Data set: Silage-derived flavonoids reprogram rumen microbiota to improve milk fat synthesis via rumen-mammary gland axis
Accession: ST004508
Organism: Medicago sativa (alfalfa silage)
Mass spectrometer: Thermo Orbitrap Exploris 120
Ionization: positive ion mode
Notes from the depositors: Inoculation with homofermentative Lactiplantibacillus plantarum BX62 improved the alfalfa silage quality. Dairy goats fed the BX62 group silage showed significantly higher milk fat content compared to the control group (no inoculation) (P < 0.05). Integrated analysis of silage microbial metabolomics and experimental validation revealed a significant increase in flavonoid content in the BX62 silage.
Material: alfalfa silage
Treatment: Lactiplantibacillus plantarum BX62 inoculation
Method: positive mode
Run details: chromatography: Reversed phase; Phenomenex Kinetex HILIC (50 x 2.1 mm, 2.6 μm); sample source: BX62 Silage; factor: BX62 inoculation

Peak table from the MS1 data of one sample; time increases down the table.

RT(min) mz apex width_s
0.86 223.1177 2.4e6 5
0.86 81.0698 2.3e6 12
0.86 376.1868 8.4e6 10
0.86 422.1923 4.3e6 6
0.86 433.2085 1.7e6 3
0.86 438.1911 1.2e6 19
0.87 261.1309 8.6e6 6
0.87 239.1489 3.7e6 7
0.88 405.1868 2.6e6 13
0.88 427.2076 1.9e6 5
0.88 70.0651 1.7e6 8
0.89 102.0913 9.0e6 17
0.90 205.0868 5.5e6 12
0.90 205.1095 5.2e6 7
0.90 261.1443 4.7e6 6
0.90 130.0648 3.0e6 5
0.90 89.1072 2.0e6 43
0.90 139.0729 2.4e6 9
0.91 205.1169 1.6e6 5
0.92 112.0869 4.5e6 25
0.92 132.0806 2.1e6 14
0.92 188.0792 7.0e6 11
0.92 205.1071 3.9e6 13
0.93 102.0912 6.6e6 3
0.93 615.2555 1.6e6 9
0.96 103.1229 8.0e6 4
0.96 161.1074 1.3e6 14
0.96 115.0543 1.4e6 7
0.98 251.1366 6.8e6 31
0.98 189.0687 4.5e6 14
0.98 188.0528 2.7e6 8
0.98 431.1696 2.5e6 11
0.98 188.0911 1.5e6 4
0.98 103.1229 8.1e6 2
0.98 243.0529 8.0e6 13
0.98 144.0807 6.0e6 12
0.98 206.0946 4.9e6 14
0.98 188.0847 4.6e6 11
0.98 159.0916 3.8e6 14
0.98 221.0919 3.6e6 14
0.98 303.0652 3.4e6 13
0.98 447.1338 1.8e6 12
0.98 411.1937 1.4e6 11
0.99 118.0650 1.9e6 14
1.00 188.0815 8.7e6 7
1.00 147.0632 2.1e6 13
1.00 236.1280 1.5e6 10
1.00 109.0283 3.3e6 8
1.00 115.0544 1.6e6 5
1.00 188.0942 1.3e6 3
1.01 632.2507 1.5e6 8
1.02 102.0912 8.1e6 2
1.02 81.5205 8.0e6 2
1.02 228.0824 6.0e6 14
1.02 463.1064 2.1e6 12
1.02 130.0649 3.4e6 9
1.02 143.0727 2.9e6 13
1.02 651.2240 1.6e6 12
1.03 103.1229 7.4e6 26
1.03 295.1288 4.6e6 8
1.03 319.0376 3.6e6 13
1.03 205.0805 2.2e6 12
1.03 667.1963 2.0e6 8
1.03 205.1170 1.9e6 4
1.03 379.0718 1.3e6 8
1.06 249.0609 2.3e6 15
1.06 533.1768 4.3e6 11
1.08 118.0862 7.7e6 38
1.08 120.0807 1.4e6 18
1.08 351.0687 3.5e6 8
1.10 311.0762 2.3e6 6
1.12 90.0549 3.8e6 46
1.12 337.1397 1.4e6 21
1.14 81.5205 8.5e6 28
1.14 112.0869 3.8e6 53
1.16 249.9798 2.1e6 11
1.16 104.0705 7.9e6 16
1.16 109.0284 3.6e6 68
1.19 102.0912 8.5e6 8
1.20 218.1023 4.2e6 14
1.20 305.1573 1.8e6 19
1.24 102.0913 8.1e6 3
1.24 79.0212 4.4e6 131
1.24 99.0804 1.6e6 12
1.25 216.0318 2.0e6 117
1.28 102.0913 7.2e6 3
1.35 72.0808 3.7e6 2
1.37 212.0894 1.8e6 29
1.40 72.0808 3.8e6 37
1.40 175.0052 2.8e6 72
1.51 104.0706 4.9e6 6
1.52 116.0706 8.8e6 5
1.52 80.0495 4.1e6 18
1.55 141.0886 3.2e6 45
1.55 233.0474 2.2e6 29
1.56 70.0127 7.9e6 10
1.56 81.5206 7.4e6 8
1.56 83.0855 4.7e6 20
1.56 265.1548 2.6e6 36
1.58 217.0748 1.3e6 47
1.60 102.0913 7.3e6 5
1.60 104.0706 4.6e6 2
1.66 116.0706 8.2e6 2
1.77 70.0127 7.6e6 8
1.79 116.0706 7.4e6 3
1.79 102.0913 7.1e6 3
1.80 157.9747 2.0e6 91
1.82 116.0706 7.2e6 20
1.84 80.0495 3.8e6 6
1.86 132.9583 2.0e6 67
1.88 102.0913 7.0e6 5
1.90 102.0913 6.9e6 6
1.93 192.9924 2.2e6 81
1.98 145.0496 1.6e6 85
2.03 102.0913 6.6e6 4
2.08 70.0126 7.8e6 20
2.12 235.0394 2.5e6 106
2.12 121.0076 1.4e6 77
2.13 80.0495 5.0e6 14
2.13 200.9967 1.3e6 108
2.15 199.0012 3.1e6 107
2.15 173.9848 1.7e6 100
2.16 81.5205 9.1e6 21
2.16 86.0964 8.4e6 3
2.17 102.0913 8.1e6 7
2.17 144.0236 1.4e6 52
2.18 163.0182 8.5e6 68
2.18 145.0076 1.4e6 54
2.20 205.0653 7.0e6 74
2.20 190.1075 2.1e6 16
2.21 153.9789 1.5e6 107
2.22 102.0913 8.9e6 3
2.22 186.0342 7.7e6 16
2.23 244.0979 5.5e6 14
2.23 205.0894 4.7e6 14
2.24 80.0495 7.4e6 6
2.24 224.1118 2.1e6 13
2.25 197.0008 6.2e6 125
2.25 223.1194 4.3e6 14
2.26 86.0963 8.6e6 22
2.26 333.0172 2.1e6 11
2.28 382.1082 1.3e6 9
2.29 304.1659 6.5e6 9
2.30 321.1314 7.5e6 5
2.30 100.0756 2.3e6 11
2.32 247.1079 3.3e6 8
2.32 697.2728 1.9e6 4
2.33 304.1396 1.7e6 6
2.33 328.2234 1.5e6 10
2.33 326.1214 1.4e6 7
2.34 304.1294 2.5e6 6
2.34 236.0956 1.4e6 7
2.34 134.0363 1.3e6 6
2.35 169.0477 6.0e6 7
2.35 129.0547 5.4e6 6
2.35 291.1021 1.4e6 5
2.35 147.0653 1.4e6 6
2.36 101.0233 6.5e6 6
2.36 326.2077 6.3e6 14
2.36 242.0112 3.7e6 6
2.36 243.1704 3.1e6 5
2.36 191.0291 1.8e6 5
2.37 408.1805 5.9e6 7
2.37 268.1405 1.3e6 5
2.38 415.1482 8.1e6 5
2.38 90.5257 6.1e6 42
2.38 431.1431 4.5e6 5
2.38 320.1244 2.3e6 5
2.38 98.5119 2.0e6 3
2.38 431.1224 1.9e6 4
2.38 427.1720 1.8e6 9
2.38 99.5121 1.7e6 43
2.38 122.5282 1.5e6 5
2.38 409.1612 6.0e6 5
2.38 293.1532 1.8e6 7
2.38 261.1234 1.3e6 7
2.39 197.1285 7.3e6 5
2.40 245.1861 5.1e6 6
2.40 456.2137 1.7e6 6
2.40 223.0966 7.5e6 4
2.40 463.1578 2.7e6 5
2.40 254.1024 1.6e6 7
2.41 194.1904 9.4e6 8
2.41 399.1768 2.5e6 4
2.42 353.1347 4.1e6 7
2.42 376.1867 2.0e6 9
2.42 276.1441 1.5e6 5
2.42 417.1270 1.2e6 5
2.42 395.1453 9.5e6 5
2.42 279.1704 3.2e6 5
2.42 697.2725 2.9e6 3
2.42 266.1244 1.8e6 13
2.43 144.0808 3.2e6 6
2.43 137.0597 2.3e6 5
2.43 234.0623 2.0e6 5
2.43 233.9849 1.8e6 6
2.43 391.2444 1.8e6 4
2.43 300.0902 1.6e6 4
2.43 222.1351 1.6e6 5
2.43 273.1124 1.3e6 5
